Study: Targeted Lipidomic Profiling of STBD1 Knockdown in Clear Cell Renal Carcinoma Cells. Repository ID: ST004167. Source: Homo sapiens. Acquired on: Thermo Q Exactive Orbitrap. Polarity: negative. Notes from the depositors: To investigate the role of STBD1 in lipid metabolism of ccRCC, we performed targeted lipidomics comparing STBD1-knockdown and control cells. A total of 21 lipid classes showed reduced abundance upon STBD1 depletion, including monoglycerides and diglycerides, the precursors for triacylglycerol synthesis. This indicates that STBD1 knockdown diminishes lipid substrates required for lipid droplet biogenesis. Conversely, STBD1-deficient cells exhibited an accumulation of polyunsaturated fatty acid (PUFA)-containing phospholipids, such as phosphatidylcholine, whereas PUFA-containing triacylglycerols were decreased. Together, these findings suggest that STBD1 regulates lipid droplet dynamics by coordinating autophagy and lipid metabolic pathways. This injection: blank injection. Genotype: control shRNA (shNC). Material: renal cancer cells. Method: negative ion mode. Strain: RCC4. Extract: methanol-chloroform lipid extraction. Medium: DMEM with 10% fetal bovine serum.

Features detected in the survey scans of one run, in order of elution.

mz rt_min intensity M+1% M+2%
370.8390 0.07 1.6e5 - -
224.9084 0.09 5.1e5 - -
324.8461 0.09 3.2e5 - -
241.8987 0.09 1.6e5 - -
214.8796 0.12 3.0e5 - -
329.8460 0.36 1.7e5 - -
287.9036 0.42 1.8e5 27 -
467.9040 0.42 1.5e5 - -
242.9056 0.44 3.4e5 - -
325.7238 0.44 1.5e5 27 -
453.8522 0.44 1.3e5 - -
215.8455 0.47 3.6e5 - -
401.8808 0.47 2.2e5 - -
517.8009 0.47 1.4e5 49 -
419.8746 0.47 1.4e5 - -
200.8512 0.50 1.2e6 3 4
417.8758 0.50 1.2e6 - -
299.7763 0.50 8.5e5 31 20
443.8234 0.50 6.2e5 31 64
201.8488 0.50 3.3e5 15 17
312.8363 0.50 2.2e5 - -
303.8985 0.50 1.6e5 22 -
228.8534 0.50 1.3e5 - -
385.8860 0.50 1.2e5 36 -
200.8583 0.52 5.3e6 - -
258.9007 0.52 1.8e6 - -
201.8585 0.52 1.3e6 - -
300.7843 0.52 5.5e5 31 -
259.9005 0.52 4.0e5 - -
415.8814 0.52 1.7e5 31 -
568.8305 0.52 1.4e5 - -
297.7819 0.58 1.3e5 - -
446.8208 0.58 1.2e5 - -
202.8570 0.60 3.7e5 7 -
326.8882 0.60 2.3e5 - -
256.9062 0.60 1.8e5 12 -
358.8260 0.60 1.7e5 36 14
569.8268 0.60 1.5e5 - -
418.8762 0.63 4.2e5 - -
567.8294 0.63 2.8e5 - -
283.7813 0.63 1.8e5 - -
441.8285 0.63 1.1e5 - -
340.9402 0.66 6.1e5 27 6
222.8404 0.66 2.2e5 - -
260.8988 0.66 1.3e5 - -
319.8171 0.71 1.1e6 - -
321.8142 0.71 1.1e6 14 36
297.7332 0.71 5.7e5 - -
263.7722 0.71 5.6e5 - -
261.7751 0.71 5.4e5 - -
265.7694 0.71 1.7e5 - -
212.9104 0.74 1.5e6 - -
216.8534 0.74 6.1e5 - -
234.8195 0.74 5.1e5 - -
202.9818 0.74 1.4e5 - -
267.0735 0.76 3.6e7 12 1
282.0844 0.76 2.0e6 10 -
278.9814 0.76 9.8e5 - -
208.0645 0.76 3.4e5 - -
268.0706 0.76 3.4e5 - -
271.0048 0.76 3.3e5 - -
216.9337 0.76 1.2e5 - -
243.0620 0.79 1.1e7 - -
335.0611 0.79 2.2e6 - -
403.0462 0.79 1.5e6 13 -
289.0679 0.79 1.5e6 - -
333.0934 0.79 1.4e6 - -
225.0611 0.79 7.9e5 - -
367.1051 0.79 6.1e5 - -
286.0908 0.79 3.3e5 - -
387.1146 0.79 3.2e5 - -
341.1088 0.79 3.0e5 - -
201.1240 0.79 2.0e5 - -
214.0481 0.79 1.9e5 - -
257.0758 0.79 1.2e5 - -
277.0737 0.81 3.9e6 10 -
316.9480 0.81 2.1e6 - -
384.9355 0.81 1.2e6 - -
266.0842 0.81 9.6e5 23 -
276.0774 0.81 9.5e5 - -
452.9230 0.81 8.5e5 - -
213.0489 0.81 6.3e5 - -
520.9101 0.81 5.5e5 - -
248.0539 0.81 5.0e5 - -
201.0376 0.81 4.2e5 - -
588.8978 0.81 3.2e5 - -
394.0996 0.81 3.1e5 - -
247.0631 0.81 2.8e5 - -
216.0681 0.81 2.3e5 - -
292.9870 0.81 2.3e5 - -
236.0150 0.81 2.0e5 - -
360.9744 0.81 1.8e5 - -
302.1011 0.81 1.5e5 - -
349.0242 0.81 1.5e5 - -
655.1244 0.81 1.4e5 - -
242.0799 0.81 1.3e5 - -
322.0132 0.81 1.2e5 - -
270.9893 0.84 5.8e5 - -
226.9626 0.84 3.9e5 - -
332.9220 0.84 3.4e5 - -
242.0467 0.84 1.9e5 - -
264.9344 0.84 1.9e5 - -
536.8844 0.84 1.6e5 - -
267.9918 0.84 1.2e5 - -
243.9679 0.86 1.5e6 - -
286.9633 0.86 1.3e5 - -
244.9681 0.86 1.2e5 - -
552.8585 0.86 1.2e5 - -
242.1760 0.94 7.6e5 12 -
568.1411 0.94 2.3e5 35 -
511.2145 0.94 1.8e5 - -
321.1280 0.94 1.3e5 - -
513.1223 0.97 1.9e6 39 8
420.2508 0.97 1.5e6 24 -
534.2280 0.97 1.1e6 35 8
374.2450 0.97 1.1e6 22 -
835.3881 0.97 9.5e5 54 19
459.2029 0.97 8.5e5 30 6
834.3911 0.97 2.3e5 - -
496.1197 0.97 2.1e5 35 -
209.1543 0.97 1.2e5 - -
473.2827 0.97 1.2e5 34 -
265.1480 1.00 3.3e6 12 4
309.1709 1.00 3.2e5 19 -
449.1740 1.00 2.3e5 33 36
558.1195 1.00 2.1e5 25 -
570.1203 1.00 1.7e5 45 -
484.8711 1.00 1.2e5 - -
293.1761 1.02 4.9e6 21 2
236.1051 1.02 1.0e6 14 -
221.1544 1.02 5.5e5 15 -
431.1840 1.02 3.2e5 - -
372.1850 1.02 2.4e5 - -
220.1464 1.02 2.0e5 - -
342.8623 1.02 1.9e5 19 12
361.1635 1.02 1.8e5 - -
356.9144 1.05 2.1e6 24 13
239.1287 1.05 1.0e6 13 -
393.1014 1.05 2.8e5 22 -
390.2401 1.05 2.5e5 - -
238.8145 1.05 2.2e5 - -
354.9199 1.05 2.0e5 15 -
340.9404 1.08 1.1e6 24 5
222.8405 1.08 2.2e5 - -
200.8585 1.13 1.6e6 - -
258.9008 1.13 5.5e5 - -
201.8586 1.13 4.0e5 - -
242.9057 1.13 1.5e5 - -
666.0602 1.16 8.1e5 46 12
417.8761 1.16 1.5e5 38 13
200.8515 1.19 1.9e5 - -
259.9007 1.19 1.2e5 8 -
653.3020 1.27 1.1e5 37 -
500.2789 1.43 1.2e5 39 -
540.3311 1.81 5.5e5 28 6
566.3465 1.83 3.9e5 26 8
573.3904 1.86 9.1e6 29 6
641.3780 1.86 5.3e5 35 7
513.3690 1.86 3.9e5 26 7
709.3654 1.86 2.1e5 35 13
777.3528 1.86 1.1e5 30 -
572.3844 1.89 6.7e5 - -
599.3205 1.89 3.2e5 30 9
478.2941 1.89 3.0e5 28 -
563.3617 1.89 1.2e5 27 34
485.3380 1.94 2.6e6 24 4
484.3318 1.94 1.7e5 - -
553.3258 1.94 1.5e5 36 -
506.2891 1.94 1.2e5 27 -
795.2744 1.97 1.5e5 46 18
524.2998 1.97 1.3e5 30 -
526.3521 2.10 1.2e5 31 7
436.2839 2.13 3.6e5 24 3
568.3628 2.51 4.5e5 31 7
480.3102 2.64 2.3e5 26 6
464.3152 3.07 2.6e5 25 4
396.2184 3.46 4.5e5 24 4
465.3049 3.50 2.0e5 27 4
384.1613 3.89 2.7e5 26 -
355.1585 3.92 1.4e6 15 4
374.1324 3.92 2.7e5 21 31
610.3910 3.92 2.3e5 44 12
594.3962 3.92 1.9e5 36 9
356.1600 3.92 1.9e5 - -
400.1562 3.94 3.3e5 25 4
293.1762 3.94 2.4e5 19 -
381.1744 4.10 1.9e5 31 -
426.1722 4.10 1.1e5 24 -
443.2479 5.31 1.6e5 30 -
578.1417 5.31 1.2e5 34 40
865.5029 5.49 1.4e5 55 -
383.1897 5.57 2.0e6 25 3
316.9480 5.57 3.0e5 5 -
666.4534 5.57 2.9e5 59 12
384.9356 5.57 2.8e5 7 -
378.9186 5.57 2.5e5 8 -
248.9605 5.57 2.3e5 8 -
446.9061 5.57 2.2e5 7 -
514.8934 5.57 2.0e5 10 -
459.1440 5.57 1.7e5 - -
